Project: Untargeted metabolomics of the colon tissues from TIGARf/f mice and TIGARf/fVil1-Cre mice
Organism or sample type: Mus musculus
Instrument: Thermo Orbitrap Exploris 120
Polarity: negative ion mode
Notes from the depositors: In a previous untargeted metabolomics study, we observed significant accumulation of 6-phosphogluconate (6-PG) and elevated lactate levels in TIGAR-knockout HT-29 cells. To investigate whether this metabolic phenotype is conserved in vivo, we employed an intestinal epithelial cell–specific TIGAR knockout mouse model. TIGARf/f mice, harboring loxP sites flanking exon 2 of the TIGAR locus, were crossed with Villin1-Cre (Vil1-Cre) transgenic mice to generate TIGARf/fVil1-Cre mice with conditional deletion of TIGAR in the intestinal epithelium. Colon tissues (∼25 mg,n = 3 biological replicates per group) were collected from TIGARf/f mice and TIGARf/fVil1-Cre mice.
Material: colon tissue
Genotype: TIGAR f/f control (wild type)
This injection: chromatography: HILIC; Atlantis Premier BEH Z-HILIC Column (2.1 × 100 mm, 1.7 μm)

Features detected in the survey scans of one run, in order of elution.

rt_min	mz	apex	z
6.08	196.8853	5.0e5	-
6.09	89.0244	1.7e6	-
6.09	289.1154	5.6e5	-
6.09	195.9269	3.6e5	-
6.10	97.9595	7.5e5	-
6.10	176.9169	5.9e5	-
6.10	377.9930	3.5e5	-
6.10	259.8394	6.7e5	-
6.10	271.1048	4.2e5	1
6.10	79.9573	3.3e5	-
6.11	196.8853	7.9e5	-
6.11	336.0619	4.8e5	-
6.11	276.9884	3.4e5	-
6.12	116.9286	4.8e5	-
6.12	74.0248	3.6e5	-
6.12	708.0236	3.5e5	1
6.12	231.1350	1.3e6	1
6.12	112.0517	1.2e6	-
6.12	141.0169	9.5e5	-
6.12	129.0193	5.7e5	-
6.12	83.0251	5.1e5	-
6.12	236.9880	5.1e5	-
6.12	196.8947	3.9e5	-
6.13	146.0459	2.0e6	1
6.13	174.9374	1.3e6	-
6.13	610.0569	6.3e5	1
6.13	329.0280	3.9e5	-
6.13	125.0244	3.7e5	-
6.13	282.9531	9.9e5	-
6.13	209.0303	7.0e5	-
6.13	118.9986	6.5e5	-
6.13	471.0673	4.7e5	-
6.13	229.0024	3.7e5	-
6.13	100.9880	3.3e5	-
6.14	111.0088	2.8e6	1
6.14	205.0354	2.0e6	-
6.14	71.0138	1.2e6	-
6.14	483.0861	8.7e5	-
6.14	125.0244	5.0e5	-
6.14	211.0013	1.5e6	-
6.14	422.0871	1.3e6	-
6.14	427.0058	1.1e6	1
6.14	88.0404	1.0e6	-
6.14	128.0353	8.0e5	-
6.14	308.9783	7.2e5	-
6.14	563.9036	7.2e5	-
6.14	558.0164	7.1e5	2
6.14	335.9892	6.3e5	-
6.14	102.0561	4.0e5	-
6.14	370.9781	3.3e5	-
6.15	166.9751	2.2e6	-
6.15	561.9080	1.6e6	-
6.15	373.0996	1.5e6	1
6.15	147.0299	1.1e6	-
6.15	609.9606	1.1e6	-
6.15	244.9524	9.4e5	-
6.15	315.0124	9.1e5	-
6.15	280.4504	8.1e5	-
6.15	262.9629	7.5e5	-
6.15	360.1043	7.1e5	-
6.15	478.0627	5.3e5	-
6.15	447.9910	4.6e5	-
6.15	711.0230	4.0e5	-
6.15	319.0436	3.9e5	-
6.15	348.0154	3.2e5	-
6.15	902.3793	3.1e5	-
6.15	798.9302	1.2e6	2
6.15	135.0299	1.0e6	-
6.15	545.9679	6.6e5	-
6.15	298.0239	6.2e5	-
6.15	349.0536	5.6e5	-
6.15	544.9330	5.3e5	-
6.15	427.8513	5.1e5	-
6.15	991.4903	4.2e5	-
6.15	809.9173	4.0e5	1
6.16	280.9493	1.7e6	2
6.16	535.9456	1.5e6	1
6.16	466.0018	1.4e6	1
6.16	482.9397	9.7e5	-
6.16	346.0552	9.1e5	-
6.16	318.0943	7.5e5	-
6.16	278.8717	6.8e5	-
6.16	135.0443	6.1e5	-
6.16	312.4638	5.4e5	-
6.16	625.9358	5.2e5	-
6.16	825.9083	4.5e5	-
6.16	478.0867	4.3e5	-
6.16	293.4859	4.1e5	-
6.16	241.0595	3.0e6	1
6.16	1034.9524	2.3e6	1
6.16	306.0766	1.9e6	1
6.16	607.9242	1.8e6	-
6.16	394.9003	1.6e6	-
6.16	87.0087	1.5e6	-
6.16	534.4471	1.5e6	-
6.16	533.9479	6.8e5	-
6.16	336.9998	5.4e5	-
6.16	481.9418	5.1e5	-
6.16	538.9489	5.0e5	2
6.16	508.0123	5.0e5	-
